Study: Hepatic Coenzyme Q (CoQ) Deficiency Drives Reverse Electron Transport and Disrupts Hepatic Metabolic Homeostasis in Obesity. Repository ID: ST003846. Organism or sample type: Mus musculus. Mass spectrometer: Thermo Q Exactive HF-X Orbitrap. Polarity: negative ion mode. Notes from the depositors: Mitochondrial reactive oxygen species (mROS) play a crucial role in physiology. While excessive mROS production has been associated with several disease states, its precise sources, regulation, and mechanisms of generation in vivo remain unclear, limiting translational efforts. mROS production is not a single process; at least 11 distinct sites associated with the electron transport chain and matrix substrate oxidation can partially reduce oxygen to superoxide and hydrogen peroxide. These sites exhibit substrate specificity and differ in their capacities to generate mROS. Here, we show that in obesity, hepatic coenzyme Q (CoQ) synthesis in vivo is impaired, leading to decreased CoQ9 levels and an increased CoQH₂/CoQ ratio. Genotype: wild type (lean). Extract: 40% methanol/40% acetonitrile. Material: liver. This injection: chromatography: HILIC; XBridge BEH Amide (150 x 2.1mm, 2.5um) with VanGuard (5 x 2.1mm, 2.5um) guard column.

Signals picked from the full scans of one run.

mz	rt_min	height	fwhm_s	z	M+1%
312.101	1.30	2.1e4	7	-	-
385.224	1.32	1.5e5	4	-	-
499.307	1.32	9.1e4	5	-	-
496.274	1.32	7.3e4	5	-	-
171.139	1.32	6.1e4	19	-	-
311.223	1.32	5.9e4	4	-	-
317.212	1.32	5.0e4	7	-	-
209.119	1.32	4.3e4	6	-	-
156.878	1.32	4.0e4	19	-	-
333.207	1.32	3.6e4	5	-	-
884.540	1.32	3.5e4	4	-	-
169.087	1.32	3.4e4	7	-	-
371.244	1.32	3.1e4	6	-	-
211.134	1.32	2.9e4	12	-	-
373.260	1.32	2.7e4	6	-	-
234.976	1.34	1.6e5	24	-	-
226.145	1.34	1.0e5	11	-	-
137.927	1.34	9.1e4	5	-	-
501.322	1.34	8.0e4	7	-	-
269.176	1.34	2.8e4	5	-	-
414.114	1.34	2.8e4	14	-	-
183.103	1.34	2.8e4	18	-	-
285.171	1.34	2.8e4	14	-	-
378.985	1.34	2.4e4	11	-	-
227.129	1.34	2.4e4	5	-	-
112.041	1.34	2.3e4	30	-	-
252.080	1.34	1.9e4	10	-	-
235.974	1.36	1.8e5	24	1	7
456.996	1.36	9.8e4	13	1	13
256.996	1.36	9.2e4	31	-	-
332.982	1.36	8.2e4	11	-	-
132.982	1.36	6.7e4	25	-	-
236.971	1.36	6.1e4	26	-	-
126.905	1.36	4.9e4	14	-	-
158.939	1.36	4.6e4	14	-	-
414.985	1.36	4.5e4	13	-	-
202.027	1.36	4.3e4	14	-	-
83.025	1.36	4.1e4	27	-	-
202.988	1.36	3.8e4	14	-	-
143.071	1.36	3.6e4	20	-	-
532.982	1.36	3.3e4	10	-	-
117.929	1.36	3.3e4	15	-	-
75.009	1.36	3.2e4	19	-	-
242.176	1.36	3.1e4	7	-	-
232.979	1.36	2.8e4	22	-	-
84.009	1.36	2.5e4	11	-	-
359.015	1.36	2.5e4	10	-	-
219.999	1.36	2.3e4	11	-	-
185.119	1.36	2.2e4	19	-	-
166.984	1.36	2.1e4	19	-	-
538.999	1.36	1.8e4	11	-	-
157.051	1.36	1.8e4	17	-	-
216.945	1.38	5.3e4	17	-	-
239.970	1.38	4.7e4	22	-	-
196.995	1.38	4.6e4	30	-	-
173.958	1.38	3.4e4	29	-	-
183.913	1.38	3.2e4	22	-	-
224.993	1.38	3.0e4	18	-	-
155.839	1.38	1.9e4	17	-	-
156.874	1.40	3.2e4	15	-	-
283.029	1.40	1.9e4	14	-	-
201.822	1.44	1.2e5	8	-	-
115.921	1.44	7.2e4	19	-	-
157.087	1.44	3.4e4	36	-	-
203.820	1.44	3.3e4	6	-	-
161.865	1.44	2.4e4	17	-	-
114.936	1.44	2.3e4	14	-	-
138.020	1.44	2.2e4	35	-	-
80.965	1.44	2.0e4	10	-	-
241.012	1.44	1.8e4	11	-	-
155.910	1.44	1.8e4	14	-	-
249.808	1.44	1.8e4	14	-	-
137.927	1.47	1.6e5	18	-	-
101.061	1.47	1.3e5	13	-	-
381.009	1.47	9.3e4	19	-	-
124.992	1.47	9.1e4	15	-	-
221.038	1.47	7.8e4	17	-	-
189.008	1.47	7.4e4	18	-	-
216.946	1.47	4.0e4	11	-	-
140.987	1.47	3.7e4	11	-	-
267.813	1.47	3.6e4	19	-	-
112.986	1.47	3.3e4	25	-	-
226.802	1.47	3.3e4	21	-	-
217.063	1.47	2.9e4	19	-	-
119.976	1.47	2.6e4	17	-	-
200.129	1.47	2.6e4	14	-	-
182.893	1.47	2.2e4	13	-	-
103.040	1.49	6.9e4	21	-	-
224.804	1.49	6.5e4	23	-	-
300.010	1.49	5.4e4	18	-	-
398.101	1.49	4.6e4	8	-	-
141.047	1.49	4.0e4	18	-	-
90.028	1.49	2.2e4	14	-	-
706.637	1.49	2.2e4	23	-	-
130.944	1.49	2.0e4	21	-	-
159.103	1.49	1.9e4	15	-	-
134.894	1.49	1.8e4	19	-	-
244.807	1.51	1.5e5	22	-	-
246.805	1.51	1.4e5	21	1	25
463.013	1.51	2.2e4	14	-	-
253.773	1.51	2.0e4	20	-	-
138.860	1.53	1.8e5	28	-	-
255.771	1.53	2.4e4	14	-	-
225.796	1.55	1.7e5	21	-	-
140.986	1.55	3.8e4	23	-	-
257.768	1.55	1.8e4	16	-	-
161.885	1.59	3.8e4	33	-	-
230.766	1.61	6.2e4	20	-	-
158.909	1.61	5.7e4	29	-	-
92.977	1.61	3.4e4	53	-	-
199.824	1.64	1.8e5	16	-	-
148.907	1.64	1.6e5	6	-	-
159.887	1.64	1.3e5	26	-	-
268.851	1.64	7.9e4	17	-	-
203.820	1.64	7.6e4	13	-	-
270.850	1.64	6.9e4	15	-	-
216.924	1.64	2.0e4	33	-	-
240.964	1.64	1.9e4	19	-	-
322.968	1.64	1.8e4	28	-	-
290.755	1.64	1.8e4	11	-	-
182.811	1.66	1.3e5	20	-	-
108.996	1.66	2.5e4	26	-	-
248.848	1.66	2.1e4	25	-	-
163.882	1.66	1.9e4	24	-	-
158.911	1.68	1.2e5	29	-	-
313.079	1.68	2.2e4	25	-	-
236.759	1.73	1.9e4	20	-	-
269.890	1.75	1.8e5	17	-	-
271.888	1.75	1.6e5	16	-	-
76.970	1.75	1.3e5	33	-	-
123.057	1.75	7.5e4	17	-	-
417.322	1.75	6.6e4	20	1	22
114.902	1.75	5.6e4	30	-	-
165.041	1.75	5.4e4	17	-	-
138.965	1.75	4.2e4	27	-	-
137.072	1.75	3.4e4	16	-	-
163.088	1.75	3.3e4	20	-	-
238.878	1.75	2.7e4	14	-	-
161.884	1.75	2.3e4	32	-	-
352.213	1.75	2.3e4	34	-	-
205.160	1.75	2.1e4	22	-	-
200.120	1.75	1.9e4	15	-	-
900.597	1.75	1.8e4	15	-	-
245.845	1.77	1.5e5	17	-	-
247.843	1.77	1.5e5	17	-	-
233.030	1.77	1.3e5	16	-	-
133.077	1.77	4.3e4	19	-	-
196.025	1.77	2.8e4	16	-	-
119.062	1.77	2.0e4	19	-	-
149.109	1.80	1.3e5	12	1	12
181.010	1.80	7.4e4	17	-	-
176.984	1.80	7.3e4	13	-	-
135.093	1.80	4.3e4	11	-	-
246.981	1.80	4.1e4	14	-	-
204.971	1.80	3.4e4	18	-	-
269.249	1.80	2.8e4	9	-	-
254.961	1.80	1.9e4	15	-	-
241.218	1.82	6.4e4	8	-	-
337.237	1.82	3.5e4	7	-	-
213.186	1.82	3.2e4	8	-	-
241.012	1.82	2.3e4	4	-	-
221.105	1.82	1.9e4	43	-	-
149.072	1.82	1.8e4	31	-	-
143.108	1.84	2.0e5	6	-	-
833.521	1.84	2.0e5	5	-	-
171.139	1.84	1.9e5	5	-	-
814.563	1.84	1.9e5	4	1	51
602.347	1.84	1.7e5	4	-	-
129.056	1.84	1.6e5	5	-	-
838.564	1.84	1.4e5	6	1	57
221.038	1.84	1.3e5	5	-	-
782.501	1.84	1.2e5	5	-	-
736.494	1.84	1.2e5	5	1	42
890.596	1.84	1.1e5	5	1	53
205.036	1.84	1.1e5	7	-	-
265.075	1.84	8.9e4	5	-	-
760.495	1.84	8.5e4	4	-	-
121.041	1.84	8.2e4	5	-	-
893.614	1.84	8.0e4	6	1	43
790.563	1.84	7.7e4	5	1	56
185.155	1.84	7.6e4	5	-	-
862.560	1.84	6.4e4	4	-	-
95.025	1.84	6.4e4	8	-	-
267.091	1.84	6.2e4	5	-	-
870.624	1.84	5.8e4	17	1	50
236.106	1.84	5.4e4	4	-	-
269.212	1.84	5.4e4	4	-	-
299.259	1.84	5.3e4	4	-	-
297.244	1.84	5.1e4	5	-	-
173.119	1.84	4.7e4	14	-	-
223.035	1.84	4.0e4	8	-	-
155.108	1.84	3.8e4	5	-	-
169.124	1.84	3.8e4	12	-	-
746.514	1.84	3.6e4	9	-	-
169.087	1.84	3.5e4	6	-	-
221.155	1.84	3.3e4	10	-	-
830.594	1.84	2.5e4	13	-	-
215.015	1.84	2.0e4	20	-	-
213.114	1.86	1.8e5	5	-	-
740.527	1.86	1.7e5	5	1	41
